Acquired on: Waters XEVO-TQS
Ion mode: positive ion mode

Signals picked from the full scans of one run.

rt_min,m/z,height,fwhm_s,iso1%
1.81,736.488,3.7e7,14,-
1.81,712.486,3.5e7,115,-
1.81,832.818,3.5e7,33,-
1.81,832.114,3.4e7,99,-
1.81,694.628,3.3e7,41,-
1.81,832.178,3.3e7,99,-
1.81,832.242,3.2e7,45,-
1.81,833.010,3.2e7,33,-
1.81,833.074,3.1e7,30,-
1.81,832.946,3.1e7,33,-
1.81,831.602,3.0e7,35,-
1.81,833.906,2.9e7,14,-
1.81,832.562,2.9e7,23,-
1.81,832.370,2.9e7,24,-
1.81,832.754,2.8e7,25,-
1.81,833.778,2.8e7,8,-
1.81,832.434,2.8e7,23,-
1.81,833.522,2.7e7,13,-
1.81,833.650,2.6e7,11,-
1.81,831.538,2.6e7,25,-
1.81,694.948,2.6e7,13,-
1.81,834.034,2.6e7,11,-
1.81,694.884,2.6e7,15,-
1.83,692.323,3.8e7,32,-
1.83,831.666,3.5e7,101,-
1.83,757.483,3.4e7,121,-
1.83,738.281,3.3e7,7,-
1.83,832.690,3.2e7,34,-
1.83,609.433,2.9e7,13,-
1.83,327.394,2.8e7,15,-
1.83,832.498,2.8e7,29,-
1.83,833.714,2.7e7,17,-
1.83,694.820,2.6e7,13,-
1.83,834.098,2.6e7,16,-
1.85,737.129,7.3e7,17,-
1.85,737.065,7.1e7,19,-
1.85,736.937,6.9e7,19,-
1.85,737.001,6.8e7,19,-
1.85,736.873,6.7e7,19,-
1.85,737.193,6.6e7,18,-
1.85,736.809,6.5e7,22,-
1.85,736.745,6.2e7,23,-
1.85,737.257,6.0e7,19,-
1.85,736.680,5.9e7,22,-
1.85,736.617,5.8e7,22,-
1.85,736.553,5.2e7,17,-
1.85,737.385,5.1e7,16,-
1.85,737.321,5.0e7,22,-
1.85,737.449,4.7e7,14,-
1.85,737.897,4.7e7,13,-
1.85,737.833,4.6e7,14,-
1.85,738.025,4.6e7,11,-
1.85,737.513,4.5e7,15,-
1.85,737.961,4.3e7,15,-
1.85,738.089,4.0e7,11,-
1.85,833.138,2.7e7,24,-
1.87,734.376,2.9e7,5,-
1.90,715.558,3.4e7,80,-
1.90,734.312,2.9e7,10,-
1.92,715.878,3.3e7,66,-
1.92,694.692,3.0e7,26,-
1.92,408.693,2.7e7,14,-
1.94,716.134,2.8e7,10,-
1.96,715.430,3.8e7,87,-
1.96,233.031,3.8e7,5,-
1.96,233.096,3.7e7,6,-
1.96,232.903,3.6e7,6,-
1.96,233.160,3.5e7,6,-
1.96,232.839,3.5e7,5,-
1.96,409.397,3.5e7,101,-
1.96,232.775,3.2e7,5,-
1.96,232.711,3.2e7,5,-
1.96,686.435,3.0e7,22,-
1.96,536.013,2.5e7,14,-
1.98,232.967,3.5e7,5,-
1.98,487.685,3.2e7,13,-
1.98,459.775,2.8e7,9,-
2.00,715.814,3.3e7,81,-
2.00,694.756,2.7e7,18,-
2.02,714.406,3.6e7,81,-
2.02,715.622,3.1e7,32,-
2.04,137.000,6.3e7,10,-
2.04,137.064,6.0e7,10,-
2.04,137.192,5.8e7,10,-
2.04,137.128,5.7e7,11,-
2.04,136.936,5.6e7,10,-
2.04,137.256,5.5e7,10,-
2.04,136.808,5.5e7,10,-
2.04,136.872,5.4e7,11,-
2.04,136.744,5.1e7,10,-
2.04,136.680,4.9e7,10,-
2.04,136.616,4.5e7,9,-
2.04,137.320,4.1e7,8,-
2.04,715.686,3.1e7,70,-
2.04,716.006,3.1e7,31,-
2.04,715.750,3.1e7,71,-
2.04,515.850,3.0e7,14,-
2.04,716.070,3.0e7,18,-
2.08,136.552,3.4e7,6,-
2.08,832.626,3.0e7,34,-
2.11,686.371,3.2e7,98,-
2.13,535.949,2.7e7,18,-
2.15,362.666,2.8e7,10,-
2.19,240.138,2.9e7,10,-
2.19,240.266,2.6e7,6,-
2.21,303.644,5.0e7,14,-
2.21,219.011,4.2e7,8,-
2.21,219.075,4.0e7,8,-
2.21,219.267,3.9e7,8,-
2.21,218.947,3.8e7,7,-
2.21,218.883,3.7e7,6,-
2.23,219.139,4.1e7,7,-
2.23,219.203,4.1e7,8,-
2.23,218.819,3.5e7,6,-
2.23,219.395,3.3e7,7,-
2.25,219.331,3.6e7,7,-
2.25,288.087,3.4e7,7,-
2.25,288.151,3.4e7,9,-
2.25,288.023,3.2e7,7,-
2.25,240.010,2.6e7,9,-
2.27,288.279,3.4e7,7,-
2.27,288.343,3.4e7,7,-
2.27,287.959,3.2e7,6,-
2.27,288.407,3.0e7,7,-
2.28,288.215,3.9e7,7,-
2.30,832.946,2.8e7,47,-
2.32,409.461,3.0e7,46,-
2.32,832.626,2.7e7,10,-
2.34,409.077,4.2e7,154,-
2.38,832.818,2.8e7,10,-
2.40,536.141,2.7e7,15,-
2.42,694.692,2.9e7,15,-
2.42,832.690,2.7e7,5,-
2.44,459.775,2.8e7,6,-
2.44,831.602,2.8e7,18,-
2.49,409.333,4.0e7,101,-
2.49,734.312,3.4e7,50,-
2.49,334.692,3.2e7,59,-
2.49,408.693,2.8e7,18,-
2.55,408.757,3.3e7,105,-
2.55,515.850,2.6e7,10,-
2.55,832.498,2.6e7,15,-
2.57,692.323,2.7e7,11,-
2.63,832.754,2.7e7,40,-
2.63,535.757,2.5e7,8,-
2.65,734.376,2.7e7,15,-
2.68,737.193,2.9e7,38,-
2.68,715.622,2.9e7,40,-
2.68,694.692,2.9e7,9,-
2.68,686.435,2.8e7,15,-
2.68,716.070,2.6e7,16,-
2.70,715.942,3.2e7,66,-
2.70,832.434,2.6e7,11,-
2.72,612.313,2.8e7,75,-
2.74,832.242,2.8e7,16,-
2.78,535.885,2.8e7,16,-
2.80,833.074,2.6e7,7,-
2.82,715.494,3.5e7,81,-
2.82,760.235,3.1e7,82,-
2.87,240.010,3.6e7,43,-
2.87,239.882,3.2e7,7,-
2.87,832.818,3.0e7,22,-
2.87,694.628,2.9e7,33,-
2.89,239.818,3.0e7,6,-
2.89,832.690,2.7e7,13,-
2.89,694.692,2.6e7,5,-
2.91,240.202,3.3e7,74,-
2.91,240.330,3.2e7,34,-
2.91,832.498,2.6e7,8,-
2.93,240.266,3.4e7,47,-
2.93,240.074,3.4e7,63,-
2.93,240.138,3.3e7,48,-
2.93,239.946,3.3e7,24,-
2.95,240.394,3.1e7,19,-
2.99,760.043,3.8e7,129,-
3.07,692.323,3.4e7,25,-
3.10,712.550,2.7e7,9,-
3.12,362.666,3.0e7,46,-
3.14,760.235,2.9e7,10,-
3.18,409.461,3.1e7,35,-
3.20,832.690,2.8e7,18,-
3.20,832.242,2.7e7,16,-
3.27,752.106,1.3e8,15,-
3.27,751.850,1.3e8,15,-
3.29,752.042,1.3e8,15,-
3.29,751.978,1.3e8,16,-
3.29,751.722,1.3e8,15,-
3.29,753.578,3.9e7,7,-
3.29,751.338,3.8e7,6,-
3.29,692.323,2.9e7,6,-
3.31,752.170,1.3e8,15,-
3.31,752.234,1.3e8,13,-
3.31,751.914,1.3e8,16,-
3.31,751.786,1.3e8,15,-
3.31,751.658,1.3e8,14,-
3.31,752.298,1.3e8,13,-
3.31,751.594,1.3e8,13,-
3.31,751.530,1.3e8,13,-
3.31,752.362,1.3e8,11,-
3.31,752.426,1.3e8,11,-
